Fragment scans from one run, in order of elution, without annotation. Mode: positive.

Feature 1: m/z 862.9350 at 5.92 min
117.070	17
184.954	17
227.070	17
266.946	17
314.940	17
316.977	18
324.225	18
358.217	20
360.953	17
386.986	66
387.990	17
388.885	17
388.984	70
395.123	19
404.974	29
405.260	20
405.979	18
407.149	18
411.035	20
412.921	18
420.062	18
432.018	29
433.029	37
433.179	18
434.012	80
435.028	39
435.236	18
447.277	19
541.198	17
606.819	19
671.027	22
784.226	19
852.984	20
859.531	24
860.544	20
860.951	100

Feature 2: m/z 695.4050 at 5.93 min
122.031	4
147.877	4
175.074	4
175.105	6
175.132	4
176.115	6
189.090	11
189.990	4
190.097	5
192.110	4
219.095	5
230.128	11
231.101	8
231.126	5
243.114	4
245.082	6
271.129	19
272.133	6
275.105	5
281.107	4
288.137	4
288.915	4
341.210	28
342.179	4
357.178	7
358.179	7
359.218	100
360.221	27
361.222	8
375.184	7
381.197	5
383.222	4
393.195	6
555.314	5
581.321	4
677.386	5

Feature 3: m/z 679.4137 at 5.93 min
63.909	5
149.092	4
154.056	5
162.071	4
190.098	7
190.963	4
208.074	5
219.103	7
230.123	13
247.139	5
270.709	4
271.133	14
279.100	4
305.152	5
321.944	5
325.215	9
338.230	4
341.177	17
341.206	34
342.182	11
342.212	9
343.225	100
344.225	41
345.238	17
346.240	7
359.219	63
360.220	15
365.207	6
375.182	10
376.183	6
385.239	5
581.338	5
582.110	5
659.387	9
661.398	5
677.415	10

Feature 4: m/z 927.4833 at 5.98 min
162.106	7
175.110	9
190.098	7
191.107	6
192.103	5
193.086	6
193.117	5
207.139	5
208.916	5
219.102	12
223.132	5
231.103	5
235.076	5
262.116	5
263.091	5
270.120	5
271.132	10
288.168	6
341.204	21
342.214	9
357.189	5
359.220	100
360.222	28
413.370	7
423.331	5
433.297	7
440.931	5
524.238	5
586.537	5
591.273	38
592.282	13
592.324	5
593.290	7
611.196	5
721.374	6
925.465	5

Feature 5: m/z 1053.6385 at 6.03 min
212.076	6
235.064	16
241.081	15
251.061	7
253.077	19
254.079	5
261.072	6
276.102	6
341.211	5
343.187	6
357.174	24
358.179	13
359.184	7
363.192	59
364.193	14
375.185	21
376.190	9
379.178	8
381.201	100
382.207	27
383.199	8
383.225	7
385.181	8
393.196	12
394.199	10
397.173	7
554.289	5
555.288	8
579.304	6
694.407	5
699.405	6
712.419	5
717.431	77
718.440	27
719.254	6
719.433	21

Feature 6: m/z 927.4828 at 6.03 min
45.909	5
121.030	4
163.081	4
170.959	5
179.103	4
183.121	4
200.147	4
208.112	4
230.095	5
231.101	46
232.099	5
235.057	5
249.071	5
256.932	4
271.130	5
315.120	5
319.221	4
333.212	6
341.208	26
357.172	5
359.219	100
360.221	24
360.266	6
361.226	5
362.244	5
375.187	7
387.693	4
425.242	5
427.247	4
480.878	4
587.329	4
587.361	8
591.270	29
592.278	15
594.260	5
609.128	5

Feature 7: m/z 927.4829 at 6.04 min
144.090	8
149.060	7
150.061	7
150.144	7
176.085	7
180.069	7
185.098	7
186.957	7
219.099	13
227.073	7
231.101	39
253.096	8
301.215	12
333.143	9
341.212	13
342.215	15
359.219	100
360.223	40
375.176	8
375.211	9
417.122	11
433.300	13
452.190	8
470.145	7
470.309	7
549.620	7
553.289	7
591.271	51
592.275	23
593.123	8
593.271	20
626.923	7
679.102	10
694.373	13
741.126	7
923.011	9

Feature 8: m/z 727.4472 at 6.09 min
131.084	8
181.083	14
181.106	9
259.131	9
262.032	9
337.165	11
347.257	10
348.296	8
357.174	8
358.186	10
366.079	9
369.236	11
373.152	8
375.882	9
376.136	9
387.254	29
388.249	11
389.233	28
390.228	11
390.258	10
391.210	15
391.242	11
391.278	14
392.213	11
393.223	15
402.182	8
407.157	8
429.271	9
447.260	11
497.961	10
579.189	8
613.362	8
666.365	9
667.028	10
671.374	10
727.458	100

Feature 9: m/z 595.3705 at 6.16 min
145.109	70
152.027	61
171.113	91
183.115	62
185.079	74
213.044	64
213.164	68
235.973	71
249.212	61
250.058	61
257.024	68
257.254	67
258.280	82
263.071	64
263.122	70
265.981	62
275.101	67
277.213	88
283.135	62
287.161	79
320.759	68
320.959	70
324.101	65
341.212	65
350.186	65
357.164	62
357.197	100
358.180	68
360.220	77
368.980	70
375.178	70
407.209	71
485.051	64
535.365	62
553.378	74
593.270	65

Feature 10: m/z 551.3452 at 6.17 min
95.098	10
125.035	8
136.071	9
145.102	7
151.038	10
155.071	7
171.066	9
185.011	9
187.107	8
214.150	8
217.131	8
227.127	15
235.073	10
236.142	10
239.182	8
250.036	7
253.078	8
254.075	9
256.068	9
266.202	7
301.222	7
347.186	8
351.129	10
357.169	12
375.198	8
384.231	9
421.257	9
424.175	7
436.113	9
465.245	16
465.977	8
507.072	11
508.826	8
513.263	9
536.987	7
551.353	100

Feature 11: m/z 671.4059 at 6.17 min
179.077	3
179.135	5
191.068	43
192.072	5
195.032	6
207.043	3
210.123	4
215.154	3
231.098	5
232.142	5
235.129	15
256.186	4
271.120	5
275.125	4
301.216	4
319.217	4
335.225	4
337.235	48
338.235	8
341.210	8
353.200	4
353.265	4
357.176	13
358.174	4
359.221	100
360.223	22
361.231	9
362.239	3
363.180	4
375.183	7
376.193	5
377.211	5
473.272	4
591.254	4
592.254	4
669.290	12

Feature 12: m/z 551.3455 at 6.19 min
118.075	38
133.065	47
140.063	41
147.079	47
156.074	52
165.028	46
166.129	44
167.085	39
185.135	41
199.148	43
234.139	39
235.099	49
235.133	42
251.129	41
256.210	42
271.202	42
275.125	53
275.157	51
289.151	47
301.218	44
350.379	52
357.166	100
359.215	52
367.200	41
368.857	39
371.199	42
375.189	50
399.896	39
425.134	39
428.992	46
460.177	44
464.096	39
475.281	39
497.313	42
526.353	50
549.328	44

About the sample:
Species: Cyanobacteria
Acquired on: maXis
Preparation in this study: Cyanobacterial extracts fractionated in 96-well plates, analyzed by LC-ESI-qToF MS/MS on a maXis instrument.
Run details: method: LC-ESI-qToF MS/MS, maXis
Study: Cyanobacteria
